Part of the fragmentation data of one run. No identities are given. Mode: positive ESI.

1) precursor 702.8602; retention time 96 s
175.0340 ... 100; 479.1234 ... 16; 327.0805 ... 10; 176.0371 ... 6; 480.1291 ... 5; 395.0652 ... 4

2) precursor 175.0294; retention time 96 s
130.0646 ... 100; 118.0649 ... 48; 101.0016 ... 45; 123.0903 ... 25; 110.0834 ... 23; 117.0694 ... 20; 119.0669 ... 20; 129.0710 ... 18; 155.0611 ... 16; 128.0490 ... 16; 131.0653 ... 16; 117.0560 ... 15; 156.0686 ... 15; 132.0446 ... 14; 112.0742 ... 11; 140.0488 ... 11; 96.0615 ... 10; 134.8442 ... 9; 171.0930 ... 9; 111.0856 ... 9; 157.0759 ... 9; 126.9760 ... 8; 148.1180 ... 8; 158.0787 ... 8; 109.0748 ... 7; 159.0606 ... 7; 167.0618 ... 7; 130.1015 ... 7

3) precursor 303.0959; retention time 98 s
136.0611 ... 100; 137.0636 ... 33; 134.9561 ... 15; 133.0629 ... 6; 100.0376 ... 5; 120.0372 ... 5; 157.0430 ... 5; 118.9902 ... 4; 175.0334 ... 4; 105.0679 ... 4; 114.0890 ... 4; 131.0655 ... 4; 194.0986 ... 4; 146.0585 ... 4; 153.0508 ... 4; 136.1002 ... 3; 196.0761 ... 3; 143.1180 ... 3; 227.1031 ... 3; 285.0862 ... 3

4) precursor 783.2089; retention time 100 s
175.0340 ... 100; 479.1241 ... 33; 327.0793 ... 12; 176.0371 ... 8; 480.1267 ... 6

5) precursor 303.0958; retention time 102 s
136.0610 ... 100; 137.0630 ... 37; 134.9556 ... 20; 102.9294 ... 14; 195.0917 ... 10; 176.9844 ... 7; 120.0795 ... 6; 175.0354 ... 6; 112.1112 ... 5; 130.0859 ... 5; 119.0337 ... 5; 176.9647 ... 5; 120.9385 ... 4; 130.9351 ... 4; 152.0688 ... 4; 153.0543 ... 4; 176.0661 ... 4; 132.9943 ... 4; 214.1446 ... 4; 123.0838 ... 4; 301.1156 ... 4; 115.0535 ... 4; 138.0682 ... 4; 158.1144 ... 4; 173.0502 ... 4; 223.1405 ... 4; 198.1109 ... 3; 112.0411 ... 3

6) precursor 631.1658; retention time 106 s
175.0343 ... 100; 479.1254 ... 13; 327.0807 ... 12; 176.0365 ... 7

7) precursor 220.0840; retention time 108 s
191.0852 ... 100; 136.0753 ... 45; 192.0924 ... 37; 189.0692 ... 18; 119.0473 ... 15; 126.0344 ... 15; 130.0636 ... 12; 172.0415 ... 11; 190.0784 ... 11; 165.0690 ... 11; 158.0632 ... 10; 193.0960 ... 9; 110.0593 ... 9; 134.9555 ... 7; 159.0454 ... 7; 161.1082 ... 7; 123.0430 ... 7; 108.0431 ... 7; 107.0503 ... 6; 95.0469 ... 6; 130.9352 ... 5; 118.0648 ... 5; 147.0919 ... 5; 103.0527 ... 5; 120.0780 ... 5; 173.0692 ... 5; 174.0390 ... 5; 163.1207 ... 5

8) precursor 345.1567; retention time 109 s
95.0590 ... 100; 175.0335 ... 62; 218.0848 ... 50; 176.0812 ... 26; 110.0590 ... 19; 208.1084 ... 17; 170.0813 ... 16; 176.9663 ... 14; 148.0869 ... 11; 345.1593 ... 11; 120.9403 ... 8; 130.9594 ... 8; 249.1350 ... 8; 219.0879 ... 7; 102.9279 ... 7; 124.0851 ... 7; 128.0800 ... 7; 145.0961 ... 6; 194.0922 ... 6; 103.0191 ... 6; 99.0427 ... 6; 146.0603 ... 6; 109.0631 ... 5; 116.0710 ... 5; 96.0631 ... 5; 199.0900 ... 4; 202.9581 ... 4; 158.0640 ... 4

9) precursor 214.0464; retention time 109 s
151.1232 ... 100; 121.0754 ... 67; 136.0984 ... 54; 133.0643 ... 54; 186.1027 ... 44; 132.0793 ... 37; 98.0589 ... 33; 95.0589 ... 31; 109.0756 ... 30; 114.0918 ... 27; 130.0646 ... 27; 95.0494 ... 26; 135.0918 ... 25; 150.0908 ... 24; 211.1433 ... 24; 122.0802 ... 23; 115.0530 ... 23; 105.0679 ... 22; 123.0901 ... 21; 118.0645 ... 21; 143.0580 ... 20; 117.0571 ... 19; 157.0749 ... 19; 193.1337 ... 19; 128.0501 ... 18; 138.1265 ... 17; 100.0378 ... 16; 103.0526 ... 15

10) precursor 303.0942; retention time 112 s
136.0612 ... 100; 137.0636 ... 31; 134.9553 ... 14; 102.9283 ... 5; 119.0352 ... 4; 151.0864 ... 3

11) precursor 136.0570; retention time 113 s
119.0336 ... 100; 121.0274 ... 85; 95.0474 ... 67; 136.0610 ... 38; 105.0424 ... 27; 111.0424 ... 16; 120.0388 ... 15; 124.0448 ... 8; 111.0915 ... 7; 109.0477 ... 6; 122.0292 ... 6; 107.0601 ... 5; 122.1335 ... 5; 96.0456 ... 4; 111.9725 ... 4

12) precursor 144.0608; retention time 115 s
98.0596 ... 100; 103.0518 ... 47; 115.0514 ... 36; 131.0474 ... 27; 106.0482 ... 25; 95.0564 ... 19; 96.0437 ... 18; 118.0627 ... 17; 128.0529 ... 16; 112.0386 ... 15; 122.0433 ... 15; 107.0454 ... 13; 113.0251 ... 13; 117.0712 ... 13; 102.9307 ... 12; 106.0653 ... 11; 114.0865 ... 11; 114.0431 ... 9; 116.0592 ... 7; 117.0568 ... 6

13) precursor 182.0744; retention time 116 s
97.9664 ... 100; 115.0528 ... 86; 108.0440 ... 58; 109.0744 ... 53; 96.0626 ... 49; 118.0630 ... 47; 101.0017 ... 45; 164.0695 ... 41; 130.0619 ... 40; 135.0892 ... 40; 120.0799 ... 32; 103.0537 ... 32; 137.0948 ... 31; 116.0504 ... 30; 112.0247 ... 27; 125.1048 ... 27; 106.0639 ... 27; 136.0726 ... 27; 179.1143 ... 27; 141.0676 ... 25; 118.9447 ... 24; 123.0909 ... 24; 138.0801 ... 23; 96.0420 ... 23; 113.0369 ... 23; 105.0701 ... 22; 117.0711 ... 22; 143.0685 ... 22

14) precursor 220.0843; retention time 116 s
191.0850 ... 100; 192.0910 ... 34; 165.0703 ... 24; 103.0533 ... 20; 120.0799 ... 20; 126.0363 ... 19; 147.0909 ... 19; 189.0703 ... 16; 190.0764 ... 15; 161.1088 ... 14; 172.0444 ... 12; 159.0452 ... 12; 131.0495 ... 11; 133.0770 ... 10; 130.0651 ... 10; 132.0682 ... 9; 145.0757 ... 9; 146.0827 ... 8; 175.0839 ... 8; 202.0800 ... 8; 101.0224 ... 7; 129.0993 ... 7; 136.0765 ... 7; 144.0807 ... 7; 108.0444 ... 7; 106.0614 ... 7; 158.0608 ... 7; 193.0962 ... 6

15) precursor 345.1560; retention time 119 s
95.0591 ... 100; 218.0847 ... 47; 176.0820 ... 24; 170.0809 ... 19; 110.0590 ... 16; 208.1076 ... 12; 148.0862 ... 11; 122.0707 ... 5; 156.0652 ... 5; 219.0866 ... 5; 124.0857 ... 5; 193.1081 ... 5; 176.9676 ... 4; 158.0635 ... 4; 249.1349 ... 4; 99.0427 ... 4; 96.0626 ... 4; 177.0851 ... 3; 109.0632 ... 3; 102.9280 ... 3; 182.0908 ... 3; 138.1027 ... 3

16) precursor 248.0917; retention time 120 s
120.0789 ... 100; 112.0193 ... 57; 100.0191 ... 47; 158.0267 ... 47; 98.0588 ... 46; 130.0641 ... 46; 95.0582 ... 41; 206.0323 ... 41; 154.0741 ... 40; 141.0228 ... 31; 105.0330 ... 29; 167.0817 ... 29; 143.0377 ... 27; 96.0430 ... 26; 123.0076 ... 26; 145.0730 ... 25; 134.9777 ... 25; 125.0263 ... 24; 169.1017 ... 24; 159.0907 ... 23; 202.0783 ... 23; 139.1224 ... 23; 138.0559 ... 22; 175.0350 ... 22; 245.1293 ... 21; 126.0553 ... 21; 175.0550 ... 21; 150.0893 ... 19

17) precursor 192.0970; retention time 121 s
144.0441 ... 100; 116.0487 ... 70; 162.0549 ... 44; 123.0902 ... 12; 135.0917 ... 12; 154.0718 ... 10; 145.0475 ... 9; 98.0595 ... 8; 104.0508 ... 8; 130.0628 ... 8; 132.0795 ... 7; 107.0470 ... 7; 189.0708 ... 6; 117.0533 ... 6; 108.0663 ... 5; 121.0753 ... 5; 133.0304 ... 5; 107.0591 ... 5; 95.0589 ... 4; 150.0911 ... 4; 149.1048 ... 4; 163.0604 ... 4; 103.0547 ... 4; 146.0582 ... 4; 153.0664 ... 4; 135.0429 ... 4; 105.0690 ... 4; 124.1123 ... 4

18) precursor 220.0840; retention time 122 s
191.0858 ... 100; 130.0640 ... 50; 192.0916 ... 38; 126.0367 ... 21; 103.0534 ... 20; 165.0695 ... 14; 189.0707 ... 14; 118.0621 ... 13; 201.1036 ... 13; 190.0753 ... 12; 193.0969 ... 12; 120.0779 ... 12; 144.0812 ... 11; 110.0579 ... 10; 134.9556 ... 10; 172.0440 ... 10; 131.0461 ... 9; 132.0671 ... 8; 159.0439 ... 7; 115.0543 ... 6; 131.0696 ... 6; 203.0850 ... 5; 95.0591 ... 5; 143.0749 ... 5; 147.0921 ... 5; 112.0762 ... 5; 129.0721 ... 5; 151.0605 ... 5

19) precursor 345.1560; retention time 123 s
95.0591 ... 100; 218.0846 ... 63; 176.0819 ... 28; 170.0812 ... 21; 208.1078 ... 17; 110.0596 ... 13; 124.0860 ... 12; 148.0863 ... 12; 345.1596 ... 12; 219.0877 ... 8; 122.0702 ... 7; 249.1345 ... 6; 96.0624 ... 5; 193.1083 ... 5; 128.0811 ... 4; 138.1015 ... 4; 156.0652 ... 4; 158.0633 ... 3; 99.0424 ... 3; 182.0940 ... 3

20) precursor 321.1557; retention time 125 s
157.0757 ... 100; 197.1126 ... 83; 134.9776 ... 78; 113.0534 ... 55; 169.0770 ... 53; 100.0375 ... 51; 132.0674 ... 48; 116.9670 ... 47; 134.9567 ... 47; 259.0528 ... 47; 128.0703 ... 44; 130.0857 ... 44; 174.0539 ... 38; 148.0427 ... 37; 215.1216 ... 37; 130.0657 ... 33; 120.0788 ... 33; 136.0745 ... 31; 111.0379 ... 30; 146.0595 ... 29; 148.0757 ... 27; 143.0351 ... 27; 121.0616 ... 26; 133.0798 ... 26; 145.0764 ... 26; 239.0572 ... 26; 158.0811 ... 24; 176.0712 ... 24

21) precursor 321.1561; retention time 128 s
174.0560 ... 100; 110.0947 ... 96; 95.0597 ... 64; 157.0764 ... 64; 143.0358 ... 49; 197.1125 ... 46; 130.0640 ... 46; 130.0860 ... 42; 158.0605 ... 42; 113.0527 ... 42; 131.0495 ... 42; 161.0447 ... 41; 129.1009 ... 39; 215.1223 ... 39; 128.0473 ... 38; 125.0243 ... 38; 132.0472 ... 36; 215.0805 ... 35; 102.0536 ... 34; 134.9783 ... 34; 169.0766 ... 34; 100.0383 ... 33; 148.0437 ... 32; 120.0801 ... 32; 258.0710 ... 32; 110.9738 ... 31; 131.0685 ... 31; 144.0401 ... 31

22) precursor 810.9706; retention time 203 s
188.0916 ... 100; 170.0813 ... 66; 138.0543 ... 42; 128.0698 ... 25; 218.0660 ... 21; 168.0657 ... 18; 126.0542 ... 18; 608.2288 ... 18; 204.0872 ... 12; 421.1452 ... 12; 189.0947 ... 11; 405.1500 ... 9; 146.0810 ... 7; 186.0760 ... 7; 200.0561 ... 5; 236.0773 ... 5; 423.1598 ... 5; 171.0843 ... 4; 110.0592 ... 4; 139.0576 ... 4; 609.2335 ... 4; 111.0428 ... 4

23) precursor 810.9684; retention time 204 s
188.0919 ... 100; 170.0814 ... 42; 608.2290 ... 38; 138.0541 ... 26; 421.1458 ... 20; 168.0657 ... 18; 204.0864 ... 13; 405.1506 ... 13; 218.0660 ... 12; 609.2319 ... 10; 128.0699 ... 9; 189.0952 ... 8; 423.1609 ... 8; 126.0545 ... 7; 810.9716 ... 5; 422.1487 ... 5; 236.0766 ... 4; 171.0848 ... 4; 406.1551 ... 3; 186.0766 ... 3

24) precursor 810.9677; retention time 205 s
188.0919 ... 100; 170.0815 ... 42; 608.2295 ... 39; 138.0544 ... 26; 421.1456 ... 19; 168.0657 ... 18; 204.0868 ... 13; 218.0658 ... 13; 405.1512 ... 11; 128.0697 ... 10; 609.2331 ... 10; 423.1613 ... 9; 189.0950 ... 6; 126.0543 ... 6; 810.9705 ... 5; 236.0765 ... 4; 186.0758 ... 4; 171.0847 ... 4; 422.1485 ... 3

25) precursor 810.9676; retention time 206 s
188.0917 ... 100; 170.0814 ... 40; 608.2289 ... 37; 138.0546 ... 24; 421.1456 ... 20; 168.0656 ... 17; 218.0657 ... 16; 204.0867 ... 12; 405.1520 ... 12; 189.0953 ... 12; 609.2335 ... 11; 126.0546 ... 7; 128.0692 ... 7; 423.1608 ... 7; 810.9709 ... 6; 422.1483 ... 5; 171.0854 ... 4; 236.0760 ... 4; 186.0760 ... 3

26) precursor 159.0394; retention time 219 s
103.0534 ... 100; 105.0439 ... 28; 131.0498 ... 18; 128.0604 ... 14; 95.0482 ... 10; 115.0526 ... 9; 116.9748 ... 6; 100.9434 ... 5; 97.0290 ... 4; 135.0413 ... 4; 125.0707 ... 4; 102.0454 ... 4; 97.9669 ... 3; 151.1234 ... 3; 127.0530 ... 3; 129.0559 ... 3; 144.0771 ... 3; 129.0448 ... 3; 139.9816 ... 3; 143.0724 ... 3; 146.0624 ... 3

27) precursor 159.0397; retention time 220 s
103.0526 ... 100; 105.0426 ... 25; 131.0480 ... 12; 104.0564 ... 10; 102.0449 ... 7; 115.0529 ... 4; 95.0479 ... 4; 128.0623 ... 3

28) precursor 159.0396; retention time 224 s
103.0533 ... 100; 105.0436 ... 23; 131.0478 ... 20; 143.0719 ... 10; 102.0449 ... 9; 104.0564 ... 6; 117.0565 ... 5; 115.0549 ... 5; 132.0526 ... 4; 159.0431 ... 4; 95.0478 ... 3; 144.0797 ... 3

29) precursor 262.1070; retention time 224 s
120.0796 ... 100; 192.0928 ... 93; 191.0846 ... 86; 103.0524 ... 70; 130.0656 ... 49; 245.1293 ... 43; 220.0882 ... 42; 157.0761 ... 35; 203.0838 ... 33; 130.0869 ... 32; 151.0333 ... 31; 112.0734 ... 30; 160.0884 ... 30; 217.0973 ... 28; 98.0581 ... 26; 195.0241 ... 26; 105.0686 ... 25; 193.0972 ... 25; 118.0647 ... 23; 133.0213 ... 21; 132.0461 ... 20; 121.0637 ... 20; 184.1011 ... 20; 134.0612 ... 19; 121.0230 ... 19; 149.0167 ... 18; 140.1064 ... 18; 145.0724 ... 17

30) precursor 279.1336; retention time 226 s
192.0931 ... 100; 220.0882 ... 97; 191.0851 ... 62; 103.0199 ... 48; 144.1012 ... 31; 203.0852 ... 28; 130.0849 ... 26; 202.0777 ... 22; 221.0916 ... 20; 193.0972 ... 18; 204.0919 ... 15; 205.1008 ... 14; 219.0802 ... 11; 235.1118 ... 9; 216.1060 ... 8; 190.0767 ... 8; 262.1119 ... 8; 105.0329 ... 7; 115.0525 ... 7; 132.1004 ... 7; 142.0401 ... 7; 112.0742 ... 6; 165.0693 ... 5; 189.0701 ... 5; 155.0596 ... 4; 148.0420 ... 4; 116.0335 ... 4; 146.0994 ... 4

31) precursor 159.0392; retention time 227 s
103.0529 ... 100; 105.0432 ... 22; 104.0560 ... 12; 131.0490 ... 11; 128.0609 ... 8; 102.0448 ... 8; 115.0530 ... 8; 143.0713 ... 7; 95.0513 ... 5; 144.0812 ... 5; 130.0641 ... 5; 129.0431 ... 4; 98.9984 ... 4; 116.9736 ... 4; 144.0432 ... 3

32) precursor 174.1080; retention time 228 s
128.0489 ... 100; 132.0438 ... 57; 118.0642 ... 51; 132.1012 ... 19; 128.1075 ... 18; 117.0566 ... 18; 104.0494 ... 17; 129.0450 ... 17; 117.0681 ... 15; 146.0603 ... 12; 133.0457 ... 12; 131.0614 ... 12; 130.0646 ... 11; 103.0526 ... 11; 115.0553 ... 10; 105.0442 ... 10; 101.0370 ... 8; 102.0453 ... 7; 107.0500 ... 7; 116.0486 ... 6; 123.0921 ... 5; 126.0153 ... 5; 114.9369 ... 5; 145.0711 ... 4; 141.0150 ... 4; 146.0748 ... 4; 133.0729 ... 4; 101.9953 ... 4

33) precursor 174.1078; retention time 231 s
128.1064 ... 100; 132.1016 ... 79; 132.0434 ... 39; 128.0486 ... 31; 118.0638 ... 21; 104.0480 ... 15; 146.0610 ... 12; 130.0654 ... 11; 129.0435 ... 8; 131.0598 ... 7; 129.1091 ... 6; 133.1039 ... 6; 117.0688 ... 6; 97.0644 ... 6; 117.0550 ... 5; 103.0526 ... 5; 105.0428 ... 5; 130.0400 ... 4; 102.0322 ... 4; 155.0613 ... 3; 128.0757 ... 3

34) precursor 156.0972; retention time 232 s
103.0528 ... 100; 105.0433 ... 30; 131.0480 ... 25; 102.0452 ... 17; 107.0477 ... 11; 104.0557 ... 9; 143.0738 ... 8; 95.0487 ... 7; 115.0522 ... 7; 108.0498 ... 5; 116.9768 ... 5; 113.9624 ... 4; 117.0554 ... 4; 128.0485 ... 4; 123.0939 ... 3

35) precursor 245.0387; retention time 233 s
138.0895 ... 100; 134.0967 ... 62; 185.1069 ... 60; 227.0852 ... 60; 120.0784 ... 57; 103.0532 ... 54; 123.0247 ... 50; 154.0726 ... 49; 121.0735 ... 49; 180.1010 ... 49; 130.0051 ... 47; 166.0680 ... 40; 149.0710 ... 35; 152.1063 ... 34; 98.0587 ... 31; 160.0462 ... 31; 139.0562 ... 31; 227.1171 ... 29; 105.0687 ... 28; 140.1038 ... 28; 97.0383 ... 27; 199.0896 ... 27; 124.0748 ... 26; 197.0728 ... 25; 104.0281 ... 25; 129.0527 ... 25; 130.0710 ... 24; 217.0825 ... 24

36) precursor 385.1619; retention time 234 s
211.1435 ... 100; 212.0616 ... 76; 120.0790 ... 71; 230.0693 ... 61; 128.1068 ... 43; 95.0585 ... 41; 166.0871 ... 40; 97.9902 ... 34; 166.0523 ... 31; 191.9762 ... 28; 132.1020 ... 27; 248.0817 ... 26; 168.0683 ... 21; 144.0437 ... 21; 112.0852 ... 20; 212.1478 ... 20; 156.1013 ... 18; 132.0658 ... 17; 102.0522 ... 17; 132.0802 ... 17; 152.0391 ... 16; 235.1451 ... 15; 184.0696 ... 15; 169.0772 ... 14; 136.0747 ... 14; 129.1019 ... 13; 170.0484 ... 13; 183.0762 ... 13

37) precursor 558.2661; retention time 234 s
385.1649 ... 100; 212.0594 ... 69; 230.0703 ... 44; 403.1756 ... 42; 386.1685 ... 19; 248.0798 ... 12; 404.1789 ... 11; 297.1479 ... 9; 168.0691 ... 7; 272.0810 ... 6; 290.0915 ... 5; 213.0624 ... 5; 315.1610 ... 5; 166.0542 ... 4; 231.0757 ... 4; 152.0384 ... 3

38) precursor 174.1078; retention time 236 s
128.1062 ... 100; 132.1013 ... 82; 128.0485 ... 16; 118.0637 ... 14; 132.0437 ... 14; 133.1038 ... 10; 104.0479 ... 7; 145.0747 ... 6; 117.0571 ... 5; 129.0447 ... 5; 97.0647 ... 5; 129.1088 ... 4; 146.0610 ... 4; 130.0638 ... 4; 131.0606 ... 4

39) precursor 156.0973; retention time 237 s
103.0527 ... 100; 131.0497 ... 22; 105.0338 ... 15; 143.0705 ... 15; 104.0557 ... 14; 95.0473 ... 11; 113.9634 ... 10; 135.0368 ... 10; 115.0527 ... 9; 109.9660 ... 7; 111.0558 ... 7; 117.0547 ... 7; 152.0604 ... 7; 110.0697 ... 7; 130.0616 ... 7; 127.0497 ... 6; 144.0801 ... 6; 108.0658 ... 6; 96.0629 ... 6; 102.0471 ... 6; 113.0695 ... 6; 138.0985 ... 6; 120.0432 ... 5; 100.0714 ... 5; 112.0196 ... 5; 129.0435 ... 5; 147.0603 ... 5; 124.0434 ... 5

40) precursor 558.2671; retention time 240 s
385.1644 ... 100; 212.0594 ... 76; 403.1757 ... 46; 230.0698 ... 42; 386.1674 ... 23; 404.1769 ... 11; 248.0804 ... 11; 297.1484 ... 10; 168.0690 ... 10; 272.0810 ... 6; 213.0623 ... 6; 315.1602 ... 5; 231.0742 ... 4; 97.9905 ... 4; 166.0534 ... 4

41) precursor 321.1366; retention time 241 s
131.0484 ... 100; 148.0747 ... 59; 266.1381 ... 43; 107.0482 ... 38; 173.0598 ... 36; 190.0862 ... 33; 228.0974 ... 31; 133.0595 ... 30; 174.0555 ... 28; 98.0701 ... 27; 275.1437 ... 23; 115.0975 ... 19; 211.0727 ... 16; 145.0638 ... 16; 197.1031 ... 14; 287.1475 ... 12; 157.0758 ... 12; 128.1065 ... 10; 132.0502 ... 10; 150.0569 ... 9; 219.0760 ... 9; 255.0765 ... 9; 113.0697 ... 8; 151.0845 ... 8; 130.0655 ... 7; 171.0475 ... 7; 152.0725 ... 7; 104.0517 ... 7

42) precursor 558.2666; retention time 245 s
385.1653 ... 100; 212.0597 ... 85; 230.0695 ... 47; 403.1772 ... 37; 220.0882 ... 28; 310.1407 ... 26; 386.1699 ... 25; 197.1270 ... 22; 315.1565 ... 20; 404.1782 ... 19; 282.1415 ... 19; 299.1476 ... 18; 314.1266 ... 18; 389.1324 ... 18; 130.0849 ... 17; 206.0686 ... 17; 213.1253 ... 16; 128.1042 ... 16; 248.0802 ... 16; 280.1209 ... 16; 146.0260 ... 15; 400.1319 ... 15; 286.1360 ... 14; 340.1521 ... 14; 360.1648 ... 14; 231.0750 ... 14; 112.0870 ... 14; 556.1544 ... 13

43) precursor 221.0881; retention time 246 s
120.0798 ... 100; 135.0252 ... 98; 191.0853 ... 59; 103.0532 ... 59; 175.0866 ... 53; 165.1028 ... 30; 192.0908 ... 29; 193.0964 ... 16; 166.0637 ... 15; 177.1019 ... 13; 144.0437 ... 13; 119.0704 ... 13; 130.0644 ... 12; 192.0687 ... 11; 144.0801 ... 11; 132.0446 ... 11; 96.0428 ... 11; 104.9983 ... 10; 147.0913 ... 10; 146.0608 ... 9; 124.0386 ... 9; 161.0799 ... 9; 165.0697 ... 9; 113.0578 ... 9; 137.1070 ... 8; 190.0787 ... 8; 189.0699 ... 8; 207.1016 ... 8

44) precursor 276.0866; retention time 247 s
192.0930 ... 100; 220.0885 ... 87; 191.0860 ... 70; 212.0744 ... 43; 209.1064 ... 42; 170.0632 ... 39; 164.0707 ... 34; 202.0775 ... 33; 127.0318 ... 33; 203.0854 ... 28; 122.0591 ... 23; 255.1132 ... 22; 136.0751 ... 20; 118.0512 ... 17; 182.0811 ... 16; 110.0592 ... 16; 103.0532 ... 16; 205.1019 ... 14; 210.0757 ... 13; 118.0632 ... 13; 230.0862 ... 12; 204.0929 ... 12; 100.0383 ... 11; 111.0428 ... 11; 192.0652 ... 11; 196.0943 ... 10; 129.0525 ... 10; 210.1095 ... 10

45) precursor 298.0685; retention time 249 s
164.0714 ... 100; 120.0796 ... 96; 220.0888 ... 64; 135.0260 ... 62; 104.0509 ... 49; 224.0748 ... 32; 192.0918 ... 31; 130.0646 ... 23; 116.0692 ... 22; 147.0912 ... 22; 103.0536 ... 21; 95.0583 ... 20; 191.0885 ... 19; 219.0805 ... 18; 149.1045 ... 17; 202.0788 ... 17; 159.0912 ... 17; 129.1012 ... 16; 205.1002 ... 16; 235.1424 ... 15; 142.0635 ... 15; 136.0750 ... 14; 112.0361 ... 14; 107.0584 ... 14; 158.0636 ... 14; 110.0586 ... 14; 154.0635 ... 13; 160.0762 ... 13

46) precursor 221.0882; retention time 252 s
135.0256 ... 100; 175.0867 ... 83; 221.0915 ... 78; 120.0801 ... 75; 191.0860 ... 53; 193.0973 ... 35; 103.0527 ... 31; 165.1025 ... 26; 176.0893 ... 18; 160.0758 ... 17; 203.0824 ... 15; 115.0531 ... 14; 124.0388 ... 13; 118.0648 ... 13; 119.0720 ... 11; 144.0805 ... 11; 132.0795 ... 11; 177.1009 ... 10; 130.0657 ... 10; 117.0572 ... 10; 192.0647 ... 9; 135.0922 ... 9; 148.0751 ... 9; 147.0909 ... 9; 192.0907 ... 8; 134.9551 ... 8; 121.0813 ... 8; 106.0270 ... 7

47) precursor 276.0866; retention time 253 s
164.0705 ... 100; 220.0878 ... 99; 212.0738 ... 98; 170.0635 ... 97; 192.0936 ... 94; 122.0593 ... 73; 191.0851 ... 70; 136.0748 ... 55; 210.0760 ... 38; 182.0807 ... 35; 110.0587 ... 33; 203.0856 ... 29; 202.0773 ... 26; 230.0855 ... 24; 104.0519 ... 22; 133.0311 ... 22; 204.0931 ... 22; 111.0436 ... 19; 138.0900 ... 18; 129.0540 ... 18; 205.1007 ... 18; 190.0780 ... 15; 235.1119 ... 14; 228.0867 ... 13; 103.0536 ... 13; 192.0677 ... 13; 118.0642 ... 12; 100.0387 ... 12

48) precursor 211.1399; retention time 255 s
139.0857 ... 100; 110.0593 ... 45; 164.0711 ... 22; 154.0735 ... 18; 98.0596 ... 15; 120.0803 ... 14; 103.0542 ... 14; 118.0643 ... 13; 138.1265 ... 12; 111.0913 ... 12; 167.0614 ... 12; 115.0539 ... 8; 96.0421 ... 8; 140.0887 ... 7; 183.1489 ... 7; 137.0467 ... 7; 144.0430 ... 6; 114.0908 ... 6; 149.0206 ... 6; 142.0507 ... 6; 119.0710 ... 6; 105.0685 ... 6; 120.0447 ... 5; 122.0592 ... 5; 129.0488 ... 4; 209.1658 ... 4; 209.1282 ... 4; 111.0413 ... 4

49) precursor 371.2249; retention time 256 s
228.0804 ... 100; 146.0273 ... 37; 130.0654 ... 19; 110.0693 ... 16; 229.0827 ... 15; 182.0745 ... 14; 95.0584 ... 13; 109.0745 ... 9; 132.0652 ... 9; 140.1071 ... 9; 127.0314 ... 9; 100.0197 ... 9; 291.0793 ... 9; 230.0750 ... 8; 124.0863 ... 8; 136.0865 ... 8; 151.0856 ... 7; 141.0479 ... 7; 169.0789 ... 7; 192.0761 ... 7; 331.1284 ... 7; 294.0922 ... 7; 104.0523 ... 7; 180.0776 ... 6; 247.0892 ... 6; 149.0945 ... 6; 101.0210 ... 6; 167.0557 ... 6

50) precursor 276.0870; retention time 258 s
114.0904 ... 100; 142.0856 ... 21; 112.0858 ... 14; 220.0881 ... 11; 192.0932 ... 10; 95.0592 ... 9; 191.0851 ... 8; 115.0933 ... 8; 213.1598 ... 4; 203.0849 ... 4; 225.1709 ... 3

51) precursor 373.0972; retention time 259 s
228.0805 ... 100; 146.0263 ... 35; 294.0926 ... 30; 129.1016 ... 28; 284.0901 ... 26; 150.9502 ... 25; 184.0905 ... 25; 331.1274 ... 21; 146.0592 ... 20; 110.0695 ... 19; 95.0594 ... 18; 136.0845 ... 18; 100.0209 ... 16; 313.1180 ... 16; 105.0330 ... 15; 105.0558 ... 15; 109.0752 ... 14; 121.0756 ... 14; 182.0744 ... 14; 373.1009 ... 14; 141.0462 ... 12; 123.0783 ... 12; 149.0927 ... 12; 169.0780 ... 11; 134.0260 ... 11; 155.0634 ... 11; 116.0682 ... 10; 107.0615 ... 10

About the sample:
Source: Photorhabdus or Xenorhabdus
MS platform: impact
Preparation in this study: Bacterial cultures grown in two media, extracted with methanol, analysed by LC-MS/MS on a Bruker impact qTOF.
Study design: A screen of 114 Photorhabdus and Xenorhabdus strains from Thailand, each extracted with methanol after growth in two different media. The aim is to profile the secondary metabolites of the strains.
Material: bacterial culture extract
Method: Bruker impact qTOF LC-MS/MS
Extract: methanol
Project: PhotoXeno Thai screen
